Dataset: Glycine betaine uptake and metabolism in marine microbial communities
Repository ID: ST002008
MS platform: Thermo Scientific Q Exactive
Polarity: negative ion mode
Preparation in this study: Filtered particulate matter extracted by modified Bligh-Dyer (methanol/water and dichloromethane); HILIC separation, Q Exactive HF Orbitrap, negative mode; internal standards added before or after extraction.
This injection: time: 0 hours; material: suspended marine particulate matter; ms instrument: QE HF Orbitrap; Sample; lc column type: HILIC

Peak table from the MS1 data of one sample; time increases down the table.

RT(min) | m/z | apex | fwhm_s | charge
9.46 | 462.9890 | 1.3e5 | 14 | -
9.46 | 250.9761 | 1.2e5 | 19 | -
9.46 | 246.9820 | 1.1e5 | 20 | -
9.46 | 464.9859 | 9.5e4 | 12 | -
9.46 | 409.9857 | 8.3e4 | 17 | -
9.46 | 91.9654 | 8.0e4 | 17 | -
9.46 | 328.4841 | 8.0e4 | 20 | -
9.46 | 127.9422 | 7.7e4 | 16 | -
9.46 | 252.9732 | 5.3e4 | 11 | -
9.46 | 178.9486 | 4.9e4 | 12 | -
9.46 | 515.9917 | 4.4e4 | 11 | -
9.46 | 327.4855 | 4.3e4 | 11 | -
9.46 | 150.0550 | 3.4e4 | 7 | -
9.46 | 408.9875 | 3.3e4 | 8 | -
9.46 | 488.4919 | 3.0e4 | 10 | -
9.46 | 597.4934 | 3.0e4 | 7 | -
9.47 | 140.9747 | 7.6e5 | 19 | -
9.47 | 87.9713 | 5.8e5 | 7 | -
9.47 | 197.9725 | 3.7e5 | 21 | -
9.47 | 61.0011 | 2.8e5 | 7 | -
9.47 | 125.9452 | 2.0e5 | 20 | -
9.47 | 106.9215 | 1.3e5 | 17 | -
9.47 | 329.4827 | 1.1e5 | 9 | -
9.47 | 299.9852 | 8.5e4 | 8 | -
9.47 | 305.9765 | 7.0e4 | 16 | -
9.47 | 80.0241 | 4.0e4 | 6 | -
9.47 | 129.0546 | 3.5e4 | 8 | -
9.47 | 180.9459 | 3.0e4 | 5 | -
9.47 | 195.0435 | 2.8e4 | 6 | -
9.47 | 176.9516 | 2.7e4 | 13 | -
9.49 | 123.9481 | 1.6e5 | 24 | -
9.49 | 108.9186 | 1.1e5 | 19 | -
9.49 | 356.9826 | 1.0e5 | 11 | -
9.49 | 354.9859 | 7.9e4 | 31 | -
9.49 | 460.9921 | 7.8e4 | 14 | -
9.49 | 355.9842 | 7.5e4 | 11 | -
9.49 | 382.4858 | 4.4e4 | 8 | -
9.49 | 110.9157 | 4.2e4 | 23 | -
9.49 | 128.9980 | 2.9e4 | 6 | -
9.50 | 357.9814 | 6.0e4 | 13 | -
